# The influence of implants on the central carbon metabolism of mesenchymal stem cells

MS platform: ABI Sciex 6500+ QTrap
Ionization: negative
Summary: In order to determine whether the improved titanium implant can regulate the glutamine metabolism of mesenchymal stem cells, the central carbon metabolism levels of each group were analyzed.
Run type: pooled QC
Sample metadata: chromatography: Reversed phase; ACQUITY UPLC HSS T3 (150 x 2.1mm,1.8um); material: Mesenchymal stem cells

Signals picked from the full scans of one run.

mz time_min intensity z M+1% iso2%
232.900 14.08 1.7e3 - - -
208.300 14.11 4.4e5 - - -
177.900 14.15 1.3e3 - - -
136.800 14.18 1.3e3 - - -
205.900 14.23 2.0e3 - - -
136.800 14.34 1.7e3 - - -
205.900 14.43 2.7e3 - - -
136.800 14.59 1.7e3 - - -
177.900 14.80 3.3e3 - - -
136.800 14.81 2.7e3 - - -
177.800 14.81 2.3e3 - - -
78.900 14.85 1.3e3 - - -
78.900 14.88 1.3e3 - - -
136.800 14.91 2.0e3 - - -
205.900 14.91 2.0e3 - - -
136.800 15.09 5.6e4 - - -
177.900 15.11 8.7e6 - - -
205.900 15.18 2.7e3 - - -
232.300 15.31 1.3e3 - - -
205.900 15.33 1.3e3 - - -
136.800 15.34 2.7e3 - - -
205.900 15.37 1.3e3 - - -
177.800 15.41 1.2e6 - - -
232.300 15.46 1.3e3 - - -
177.900 15.47 3.8e4 - - -
136.800 15.49 6.3e3 - - -
205.900 15.52 2.3e3 - - -
177.800 15.58 1.7e4 - - -
232.300 15.68 2.5e4 - - -
232.300 15.77 2.0e3 - - -
208.300 15.80 3.6e4 - - -
205.900 15.80 2.3e3 - - -
136.800 15.93 5.7e3 - - -
205.900 15.98 9.7e3 - - -
387.300 16.01 2.6e5 - - -
205.900 16.07 1.3e3 - - -
78.900 16.08 1.0e3 - - -
78.900 16.16 1.0e3 - - -
78.900 16.20 1.0e3 - - -
136.800 16.25 2.4e4 - - -
